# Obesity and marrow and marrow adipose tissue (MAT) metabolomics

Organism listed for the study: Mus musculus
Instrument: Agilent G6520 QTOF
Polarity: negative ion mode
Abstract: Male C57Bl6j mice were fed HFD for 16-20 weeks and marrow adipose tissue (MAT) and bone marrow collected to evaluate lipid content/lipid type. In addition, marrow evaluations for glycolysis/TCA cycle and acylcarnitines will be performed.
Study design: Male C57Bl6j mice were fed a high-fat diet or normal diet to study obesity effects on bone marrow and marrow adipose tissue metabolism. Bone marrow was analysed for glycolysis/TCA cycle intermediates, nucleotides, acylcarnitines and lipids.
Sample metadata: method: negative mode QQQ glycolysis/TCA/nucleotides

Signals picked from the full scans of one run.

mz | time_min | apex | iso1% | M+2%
334.956 | 7.70 | 4.5e3 | - | -
380.977 | 7.70 | 4.2e3 | - | -
301.097 | 7.70 | 4.2e3 | - | -
332.973 | 7.70 | 3.9e3 | - | -
416.957 | 7.70 | 3.7e3 | - | -
462.979 | 7.70 | 3.5e3 | - | -
605.002 | 7.70 | 3.4e3 | - | -
298.976 | 7.70 | 3.3e3 | - | -
185.046 | 7.70 | 3.1e3 | - | -
414.976 | 7.70 | 3.0e3 | - | -
217.035 | 7.70 | 2.9e3 | - | -
546.958 | 7.70 | 2.8e3 | - | -
464.961 | 7.70 | 2.6e3 | - | -
520.941 | 7.70 | 2.6e3 | - | -
438.936 | 7.70 | 2.5e3 | - | -
521.020 | 7.70 | 2.2e3 | - | -
195.054 | 7.70 | 2.0e3 | - | -
756.874 | 7.70 | 1.8e3 | - | -
118.052 | 7.70 | 1.7e3 | - | -
595.326 | 7.72 | 3.6e3 | - | -
187.993 | 7.72 | 3.2e3 | - | -
585.346 | 7.72 | 3.2e3 | - | -
199.023 | 7.72 | 2.8e3 | - | -
626.985 | 7.72 | 1.8e3 | - | -
687.001 | 7.72 | 1.6e3 | - | -
666.362 | 7.74 | 6.8e3 | 45 | 20
151.027 | 7.74 | 5.5e3 | - | -
232.023 | 7.74 | 3.3e3 | - | -
314.026 | 7.74 | 2.8e3 | - | -
279.062 | 7.74 | 2.6e3 | - | -
480.009 | 7.74 | 1.6e3 | - | -
740.862 | 7.74 | 1.6e3 | - | -
396.027 | 7.75 | 1.9e3 | - | -
176.045 | 7.77 | 3.4e3 | - | -
836.810 | 7.77 | 1.6e3 | - | -
796.866 | 7.77 | 1.6e3 | - | -
149.046 | 7.79 | 1.8e3 | - | -
236.066 | 7.79 | 1.7e3 | - | -
816.825 | 7.79 | 1.6e3 | - | -
462.973 | 7.80 | 2.3e3 | - | -
844.957 | 7.82 | 2.5e3 | - | -
628.959 | 7.82 | 1.7e3 | - | -
1006.729 | 7.82 | 1.6e3 | - | -
762.870 | 7.84 | 4.1e3 | - | -
762.955 | 7.84 | 3.8e3 | - | -
498.917 | 7.84 | 2.6e3 | - | -
592.920 | 7.84 | 2.5e3 | - | -
858.767 | 7.84 | 1.7e3 | - | -
846.822 | 7.84 | 1.7e3 | - | -
1114.689 | 7.84 | 1.5e3 | - | -
510.934 | 7.85 | 2.8e3 | - | -
528.902 | 7.85 | 1.8e3 | - | -
916.795 | 7.85 | 1.8e3 | - | -
566.974 | 7.85 | 1.8e3 | - | -
179.058 | 7.85 | 1.8e3 | - | -
1152.671 | 7.85 | 1.8e3 | - | -
1128.685 | 7.85 | 1.6e3 | - | -
541.269 | 7.85 | 1.6e3 | - | -
926.852 | 7.87 | 2.2e3 | - | -
705.877 | 7.87 | 1.7e3 | - | -
824.782 | 7.87 | 1.7e3 | - | -
952.747 | 7.87 | 1.6e3 | - | -
1124.681 | 7.87 | 1.6e3 | - | -
1080.711 | 7.87 | 1.6e3 | - | -
681.957 | 7.87 | 1.6e3 | - | -
980.737 | 7.87 | 1.6e3 | - | -
444.985 | 7.89 | 4.1e3 | - | -
810.871 | 7.89 | 4.0e3 | - | -
816.803 | 7.89 | 2.1e3 | - | -
451.983 | 7.89 | 1.8e3 | - | -
796.846 | 7.89 | 1.8e3 | - | -
1118.679 | 7.89 | 1.7e3 | - | -
296.929 | 7.89 | 1.6e3 | - | -
674.887 | 7.89 | 1.6e3 | - | -
1176.654 | 7.89 | 1.6e3 | - | -
1010.733 | 7.89 | 1.6e3 | - | -
526.987 | 7.90 | 2.9e3 | - | -
834.806 | 7.90 | 2.2e3 | - | -
608.988 | 7.90 | 2.0e3 | - | -
639.910 | 7.90 | 1.9e3 | - | -
1058.701 | 7.90 | 1.8e3 | - | -
1000.722 | 7.90 | 1.7e3 | - | -
982.726 | 7.90 | 1.7e3 | - | -
928.759 | 7.90 | 1.6e3 | - | -
765.857 | 7.90 | 1.6e3 | - | -
722.854 | 7.92 | 2.3e3 | - | -
950.834 | 7.92 | 2.2e3 | - | -
777.840 | 7.92 | 1.8e3 | - | -
1086.691 | 7.92 | 1.8e3 | - | -
657.892 | 7.92 | 1.8e3 | - | -
1004.741 | 7.92 | 1.7e3 | - | -
894.778 | 7.92 | 1.7e3 | - | -
657.996 | 7.92 | 1.7e3 | - | -
169.003 | 7.92 | 1.6e3 | - | -
980.755 | 7.92 | 1.5e3 | - | -
484.978 | 7.94 | 4.5e3 | - | -
232.926 | 7.94 | 2.8e3 | - | -
404.972 | 7.94 | 2.4e3 | - | -
858.780 | 7.94 | 2.1e3 | - | -
1046.688 | 7.94 | 2.1e3 | 77 | -
1032.770 | 7.94 | 2.1e3 | - | -
780.844 | 7.94 | 2.0e3 | - | -
659.877 | 7.94 | 1.9e3 | - | -
446.982 | 7.94 | 1.9e3 | - | -
1036.718 | 7.94 | 1.7e3 | - | -
1040.716 | 7.94 | 1.7e3 | - | -
528.907 | 7.94 | 1.6e3 | - | -
1178.638 | 7.94 | 1.6e3 | - | -
606.891 | 7.94 | 1.6e3 | - | -
842.820 | 7.94 | 1.6e3 | - | -
688.867 | 7.94 | 1.5e3 | - | -
738.897 | 7.95 | 3.8e3 | - | -
874.800 | 7.95 | 1.9e3 | - | -
846.814 | 7.95 | 1.9e3 | - | -
1106.681 | 7.95 | 1.8e3 | - | -
730.859 | 7.95 | 1.8e3 | - | -
893.792 | 7.95 | 1.7e3 | - | -
999.740 | 7.95 | 1.6e3 | - | -
364.980 | 7.97 | 2.7e3 | - | -
526.905 | 7.97 | 2.5e3 | - | -
678.881 | 7.97 | 2.0e3 | - | -
942.756 | 7.97 | 2.0e3 | - | -
716.897 | 7.97 | 1.9e3 | - | -
647.883 | 7.97 | 1.9e3 | - | -
812.814 | 7.97 | 1.8e3 | - | -
836.824 | 7.97 | 1.8e3 | - | -
954.729 | 7.97 | 1.7e3 | - | -
806.818 | 7.97 | 1.7e3 | - | -
948.743 | 7.97 | 1.6e3 | - | -
994.736 | 7.97 | 1.6e3 | - | -
660.871 | 7.97 | 1.6e3 | - | -
362.983 | 7.99 | 6.7e3 | - | -
402.977 | 7.99 | 5.9e3 | - | -
762.953 | 7.99 | 3.8e3 | - | -
820.890 | 7.99 | 2.9e3 | - | -
908.865 | 7.99 | 2.6e3 | - | -
974.806 | 7.99 | 2.4e3 | - | -
566.894 | 7.99 | 2.3e3 | - | -
1028.720 | 7.99 | 2.2e3 | - | -
874.815 | 7.99 | 2.1e3 | - | -
763.865 | 7.99 | 1.9e3 | - | -
608.898 | 7.99 | 1.8e3 | - | -
683.884 | 7.99 | 1.8e3 | - | -
486.970 | 7.99 | 1.7e3 | - | -
774.852 | 7.99 | 1.7e3 | - | -
880.812 | 7.99 | 1.6e3 | - | -
724.855 | 7.99 | 1.6e3 | - | -
886.798 | 7.99 | 1.6e3 | - | -
1153.662 | 7.99 | 1.6e3 | - | -
704.906 | 8.00 | 6.7e3 | - | -
590.940 | 8.00 | 5.7e3 | - | -
696.969 | 8.00 | 5.0e3 | - | -
762.909 | 8.00 | 4.7e3 | - | -
738.994 | 8.00 | 3.2e3 | - | -
752.835 | 8.00 | 2.9e3 | - | -
792.832 | 8.00 | 2.7e3 | - | -
998.767 | 8.00 | 2.2e3 | - | -
364.897 | 8.00 | 2.1e3 | - | -
610.910 | 8.00 | 2.1e3 | - | -
970.733 | 8.00 | 2.1e3 | - | -
733.879 | 8.00 | 2.0e3 | - | -
964.744 | 8.00 | 1.9e3 | - | -
1104.690 | 8.00 | 1.8e3 | - | -
910.781 | 8.00 | 1.8e3 | - | -
654.871 | 8.00 | 1.8e3 | - | -
986.766 | 8.00 | 1.7e3 | - | -
1056.753 | 8.00 | 1.7e3 | - | -
724.869 | 8.00 | 1.7e3 | - | -
852.796 | 8.00 | 1.7e3 | - | -
1194.642 | 8.00 | 1.7e3 | - | -
912.776 | 8.00 | 1.7e3 | - | -
900.794 | 8.00 | 1.6e3 | - | -
1044.715 | 8.00 | 1.6e3 | - | -
1148.657 | 8.00 | 1.6e3 | - | -
786.894 | 8.02 | 5.4e3 | - | -
744.899 | 8.02 | 4.5e3 | - | -
868.874 | 8.02 | 3.5e3 | - | -
493.995 | 8.02 | 3.1e3 | - | -
552.946 | 8.02 | 3.1e3 | - | -
850.856 | 8.02 | 2.8e3 | - | -
648.883 | 8.02 | 2.2e3 | - | -
444.901 | 8.02 | 2.2e3 | - | -
745.877 | 8.02 | 1.9e3 | - | -
956.775 | 8.02 | 1.8e3 | - | -
154.947 | 8.02 | 1.8e3 | - | -
552.861 | 8.02 | 1.7e3 | - | -
756.861 | 8.02 | 1.7e3 | - | -
980.741 | 8.02 | 1.7e3 | - | -
544.960 | 8.02 | 1.7e3 | - | -
1124.671 | 8.02 | 1.7e3 | - | -
1166.650 | 8.02 | 1.6e3 | - | -
742.847 | 8.02 | 1.6e3 | - | -
1112.671 | 8.02 | 1.6e3 | - | -
1172.645 | 8.02 | 1.6e3 | - | -
1122.674 | 8.02 | 1.5e3 | - | -
830.806 | 8.02 | 1.5e3 | - | -
656.966 | 8.03 | 6.7e3 | - | -
892.843 | 8.03 | 2.9e3 | - | -
388.031 | 8.03 | 2.7e3 | - | -
692.888 | 8.03 | 2.5e3 | - | -
484.897 | 8.03 | 2.3e3 | - | -
940.755 | 8.03 | 2.2e3 | - | -
906.755 | 8.03 | 2.2e3 | 66 | -
721.887 | 8.03 | 2.1e3 | - | -
706.841 | 8.03 | 2.0e3 | - | -
1088.684 | 8.03 | 2.0e3 | - | -
1052.698 | 8.03 | 2.0e3 | 72 | -
651.888 | 8.03 | 2.0e3 | - | -
659.891 | 8.03 | 1.7e3 | - | -
660.866 | 8.03 | 1.6e3 | - | -
694.844 | 8.03 | 1.6e3 | - | -
976.738 | 8.03 | 1.6e3 | - | -
1132.658 | 8.03 | 1.6e3 | - | -
702.849 | 8.03 | 1.6e3 | - | -
632.934 | 8.05 | 4.1e3 | - | -
633.032 | 8.05 | 3.8e3 | - | -
322.969 | 8.05 | 3.1e3 | - | -
802.909 | 8.05 | 3.0e3 | - | -
640.864 | 8.05 | 2.3e3 | - | -
1024.706 | 8.05 | 2.2e3 | - | -
634.909 | 8.05 | 2.1e3 | - | -
798.855 | 8.05 | 2.1e3 | - | -
1016.726 | 8.05 | 1.9e3 | - | -
780.853 | 8.05 | 1.8e3 | - | -
827.862 | 8.05 | 1.8e3 | - | -
1120.673 | 8.05 | 1.8e3 | - | -
217.033 | 8.05 | 1.8e3 | - | -
1082.681 | 8.05 | 1.8e3 | - | -
668.869 | 8.05 | 1.7e3 | - | -
733.870 | 8.05 | 1.6e3 | - | -
1008.749 | 8.05 | 1.6e3 | - | -
962.761 | 8.05 | 1.6e3 | - | -
715.032 | 8.05 | 1.6e3 | - | -
978.713 | 8.05 | 1.6e3 | - | -
810.862 | 8.07 | 4.1e3 | - | -
470.945 | 8.07 | 3.4e3 | - | -
698.873 | 8.07 | 2.2e3 | - | -
1086.695 | 8.07 | 2.0e3 | - | -
922.753 | 8.07 | 1.9e3 | - | -
992.747 | 8.07 | 1.9e3 | - | -
986.750 | 8.07 | 1.8e3 | - | -
764.844 | 8.07 | 1.8e3 | - | -
820.994 | 8.07 | 1.8e3 | - | -
835.823 | 8.07 | 1.6e3 | - | -
1078.679 | 8.07 | 1.6e3 | - | -
795.812 | 8.07 | 1.6e3 | - | -
1174.661 | 8.07 | 1.5e3 | - | -
704.899 | 8.08 | 6.2e3 | - | -
728.871 | 8.08 | 5.3e3 | 36 | -
720.930 | 8.08 | 4.7e3 | - | -
388.942 | 8.08 | 4.0e3 | - | -
826.891 | 8.08 | 3.8e3 | - | -
591.019 | 8.08 | 3.1e3 | - | -
672.924 | 8.08 | 2.9e3 | - | -
306.028 | 8.08 | 2.7e3 | - | -
286.903 | 8.08 | 2.2e3 | - | -
428.023 | 8.08 | 2.1e3 | - | -
924.759 | 8.08 | 1.7e3 | - | -
870.796 | 8.08 | 1.7e3 | - | -
608.887 | 8.08 | 1.6e3 | - | -
765.844 | 8.08 | 1.6e3 | - | -
720.921 | 8.10 | 3.8e3 | - | -
510.937 | 8.10 | 3.1e3 | - | -
172.959 | 8.10 | 2.9e3 | - | -
198.972 | 8.10 | 2.8e3 | - | -
730.845 | 8.10 | 2.0e3 | - | -
712.866 | 8.10 | 1.9e3 | - | -
918.767 | 8.10 | 1.9e3 | - | -
836.786 | 8.10 | 1.9e3 | - | -
671.873 | 8.10 | 1.9e3 | - | -
934.746 | 8.10 | 1.8e3 | - | -
1064.685 | 8.10 | 1.8e3 | - | -
977.729 | 8.10 | 1.8e3 | - | -
683.873 | 8.10 | 1.8e3 | - | -
721.880 | 8.10 | 1.7e3 | - | -
847.811 | 8.10 | 1.7e3 | - | -
992.727 | 8.10 | 1.7e3 | - | -
888.771 | 8.10 | 1.6e3 | - | -
996.719 | 8.10 | 1.6e3 | - | -
1042.679 | 8.10 | 1.6e3 | - | -
710.840 | 8.12 | 3.0e3 | - | -
834.814 | 8.12 | 2.4e3 | - | -
998.754 | 8.12 | 2.4e3 | - | -
776.811 | 8.12 | 2.1e3 | - | -
852.784 | 8.12 | 2.0e3 | - | -
858.769 | 8.12 | 2.0e3 | - | -
658.883 | 8.12 | 1.9e3 | - | -
705.890 | 8.12 | 1.8e3 | - | -
1098.692 | 8.12 | 1.8e3 | - | -
736.855 | 8.12 | 1.8e3 | - | -
928.763 | 8.12 | 1.7e3 | - | -
876.772 | 8.12 | 1.7e3 | - | -
1058.681 | 8.12 | 1.6e3 | - | -
1116.670 | 8.12 | 1.6e3 | - | -
638.941 | 8.13 | 6.3e3 | - | -
656.902 | 8.13 | 5.5e3 | - | -
604.871 | 8.13 | 3.1e3 | - | -
550.867 | 8.13 | 2.4e3 | - | -
616.882 | 8.13 | 2.2e3 | - | -
816.789 | 8.13 | 2.2e3 | - | -
1004.708 | 8.13 | 2.0e3 | - | -
1104.677 | 8.13 | 2.0e3 | - | -
1036.681 | 8.13 | 1.9e3 | - | -
886.791 | 8.13 | 1.8e3 | - | -
972.713 | 8.13 | 1.6e3 | - | -
880.802 | 8.13 | 1.6e3 | - | -
835.798 | 8.13 | 1.5e3 | - | -
1122.647 | 8.13 | 1.5e3 | - | -
802.904 | 8.15 | 2.8e3 | - | -
792.821 | 8.15 | 2.8e3 | - | -
1188.613 | 8.15 | 2.0e3 | - | -
627.878 | 8.15 | 1.7e3 | - | -
1192.642 | 8.15 | 1.7e3 | - | -
760.853 | 8.15 | 1.7e3 | - | -
1142.641 | 8.15 | 1.6e3 | - | -
1030.696 | 8.15 | 1.6e3 | - | -
976.723 | 8.15 | 1.6e3 | - | -
662.903 | 8.17 | 4.9e3 | - | -
768.860 | 8.17 | 3.8e3 | 34 | -
734.827 | 8.17 | 2.3e3 | - | -
678.871 | 8.17 | 2.0e3 | - | -
958.736 | 8.17 | 1.9e3 | - | -
936.736 | 8.17 | 1.8e3 | - | -
1164.629 | 8.17 | 1.7e3 | - | -
618.874 | 8.17 | 1.7e3 | - | -
1070.691 | 8.18 | 2.6e3 | - | -
678.873 | 8.18 | 2.1e3 | - | -
517.955 | 8.18 | 2.1e3 | - | -
534.893 | 8.18 | 2.0e3 | - | -
994.699 | 8.18 | 1.9e3 | - | -
1100.658 | 8.18 | 1.6e3 | - | -
907.733 | 8.18 | 1.6e3 | - | -
1140.644 | 8.18 | 1.5e3 | - | -
746.833 | 8.20 | 2.1e3 | - | -
922.739 | 8.20 | 2.0e3 | - | -
1128.672 | 8.20 | 2.0e3 | - | -
1000.663 | 8.20 | 1.9e3 | - | -
630.878 | 8.20 | 1.9e3 | - | -
1052.680 | 8.20 | 1.8e3 | - | -
621.323 | 8.20 | 1.8e3 | - | -
1126.641 | 8.20 | 1.6e3 | - | -
870.764 | 8.20 | 1.6e3 | - | -
451.986 | 8.22 | 2.3e3 | - | -
1182.617 | 8.22 | 1.8e3 | - | -
596.879 | 8.22 | 1.8e3 | - | -
1018.681 | 8.22 | 1.6e3 | 80 | -
1096.664 | 8.22 | 1.6e3 | - | -
776.781 | 8.23 | 2.4e3 | - | -
940.737 | 8.23 | 2.3e3 | - | -
1176.641 | 8.23 | 2.2e3 | - | -
1060.654 | 8.23 | 1.8e3 | - | -
1082.661 | 8.23 | 1.6e3 | - | -
818.785 | 8.23 | 1.6e3 | - | -
812.783 | 8.23 | 1.6e3 | - | -
928.744 | 8.23 | 1.6e3 | - | -
632.950 | 8.25 | 3.0e3 | - | -
906.723 | 8.25 | 2.6e3 | - | -
1152.624 | 8.25 | 2.5e3 | - | -
599.936 | 8.25 | 2.2e3 | - | -
998.730 | 8.25 | 2.0e3 | - | -
970.693 | 8.25 | 1.9e3 | - | -
900.747 | 8.25 | 1.8e3 | - | -
1058.666 | 8.25 | 1.7e3 | - | -
227.203 | 8.25 | 1.7e3 | - | -
702.837 | 8.25 | 1.6e3 | - | -
663.891 | 8.27 | 2.0e3 | - | -
996.685 | 8.27 | 1.8e3 | - | -
651.879 | 8.27 | 1.8e3 | - | -
1156.606 | 8.27 | 1.7e3 | - | -
948.726 | 8.27 | 1.6e3 | - | -
1126.617 | 8.27 | 1.6e3 | - | -
848.759 | 8.27 | 1.5e3 | - | -
580.903 | 8.28 | 4.9e3 | - | -
834.791 | 8.28 | 2.8e3 | - | -
840.765 | 8.28 | 2.7e3 | - | -
860.749 | 8.28 | 2.1e3 | - | -
1178.611 | 8.28 | 2.1e3 | - | -
922.728 | 8.28 | 2.0e3 | - | -
652.833 | 8.28 | 2.0e3 | - | -
1196.602 | 8.28 | 1.9e3 | - | -
932.781 | 8.28 | 1.9e3 | - | -
984.693 | 8.28 | 1.9e3 | - | -
1080.675 | 8.28 | 1.8e3 | - | -
639.895 | 8.28 | 1.8e3 | - | -
1038.691 | 8.28 | 1.8e3 | - | -
852.761 | 8.28 | 1.8e3 | - | -
624.849 | 8.28 | 1.7e3 | - | -
994.685 | 8.28 | 1.7e3 | - | -
1186.619 | 8.28 | 1.7e3 | - | -
1107.651 | 8.28 | 1.6e3 | - | -
1190.599 | 8.28 | 1.5e3 | - | -
1078.657 | 8.28 | 1.5e3 | - | -
752.822 | 8.30 | 3.5e3 | - | -
168.079 | 8.30 | 3.4e3 | - | -
720.911 | 8.30 | 3.3e3 | - | -
1046.653 | 8.30 | 3.1e3 | - | -
564.794 | 8.30 | 2.0e3 | - | -
960.709 | 8.30 | 2.0e3 | - | -
116.073 | 8.30 | 1.9e3 | - | -
846.771 | 8.30 | 1.9e3 | - | -
